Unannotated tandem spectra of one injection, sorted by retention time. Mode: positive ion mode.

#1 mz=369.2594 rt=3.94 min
367.209|100
149.093|14
198.065|10
295.230|10
161.132|9
295.101|9
197.109|9
213.072|9
315.195|9
351.243|9
125.060|9
199.144|9
235.071|9
273.185|9
332.233|9
290.102|8
125.095|8
195.113|8
243.209|8
247.163|8
309.165|8
349.192|8

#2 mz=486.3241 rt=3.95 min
486.323|100
103.075|26
147.100|17
451.268|9
453.250|8
148.105|7
434.267|7
453.212|7
155.103|7
166.096|7
262.120|6
134.074|6
470.270|6
133.093|6
223.138|6
337.108|6
141.067|6
172.099|6
353.101|6
406.050|6
431.249|6
213.111|5

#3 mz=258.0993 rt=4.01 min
163.074|100
239.126|41
105.033|40
164.078|13
240.128|8
241.136|4
171.101|3
106.035|3
131.114|2
196.019|2
99.048|2
117.092|2

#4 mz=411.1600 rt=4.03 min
411.161|100
261.110|29
236.075|21
375.212|15
409.270|13
357.245|10
183.136|10
361.192|10
193.085|9
199.146|9
141.114|8
159.082|8
179.000|8
255.175|8
280.056|8
381.082|8
137.091|8
167.112|8
170.110|8
222.040|8
222.156|8
241.146|8

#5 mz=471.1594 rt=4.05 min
471.162|100
261.107|30
236.082|9
469.269|7
367.174|6
209.084|6
262.121|6
171.112|6
150.100|5
143.105|5
177.104|5
204.033|5
212.169|5
221.135|5
249.086|5
111.045|5
464.263|5
469.237|5
128.113|4
167.110|4
172.034|4
233.071|4

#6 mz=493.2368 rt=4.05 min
433.207|100
434.209|30
239.127|26
155.070|14
163.074|14
105.034|9
127.075|7
435.209|6
389.180|5
491.263|5
314.265|4
261.102|4
476.324|4
111.044|3
219.138|3
173.078|3
390.182|3
104.109|2
457.259|2
113.057|2
137.061|2
327.158|2

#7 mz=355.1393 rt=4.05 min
236.080|100
273.064|10
237.083|10
155.069|9
355.137|8
181.062|6
145.012|6
291.075|5
157.072|5
166.999|5
167.105|4
339.110|4
261.134|4
353.198|4
214.084|4
163.027|4
229.076|4
159.027|3
317.177|3
239.159|3
339.182|3
200.113|3

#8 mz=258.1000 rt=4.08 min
163.075|100
239.127|77
105.033|34
240.129|25
164.077|15
117.090|15
258.101|12
241.132|5
123.042|4
215.017|3
106.035|3
160.986|2
223.170|2

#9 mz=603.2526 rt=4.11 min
365.135|100
366.136|30
261.107|26
367.148|14
430.175|6
601.311|6
184.057|6
209.093|6
337.109|6
429.227|6
565.366|6
152.062|6
470.266|6
133.065|5
485.175|5
592.546|5
315.077|5
569.373|5
597.974|5
141.091|5
233.185|5
282.059|5

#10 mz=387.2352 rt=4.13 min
387.236|100
189.114|19
245.139|17
199.134|15
190.113|14
171.101|13
222.097|13
369.225|13
370.227|12
125.092|11
313.200|10
273.178|8
371.207|8
372.208|8
385.220|8
133.098|8
339.121|8
232.151|7
209.087|7
286.060|7
307.181|7
217.073|7

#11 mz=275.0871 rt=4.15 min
275.087|100
157.097|11
149.086|11
233.119|10
257.245|10
195.152|8
211.978|8
109.057|7
141.088|7
161.100|7
91.058|7
145.048|7
234.155|7
98.903|7
107.051|7
132.070|7
106.069|6
123.118|6
163.076|6
229.084|6
259.158|6
147.039|6

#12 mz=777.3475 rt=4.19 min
777.351|100
567.325|7
137.061|7
201.053|7
235.141|7
356.115|7
423.238|7
584.371|6
201.124|6
624.714|6
323.171|6
327.142|6
219.101|5
434.222|5
683.499|5
775.399|5
435.202|5
507.969|5
519.888|5
586.132|5
672.406|5
417.235|5

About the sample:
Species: Homo sapiens
Instrument: maXis
Material: skin swab
Title: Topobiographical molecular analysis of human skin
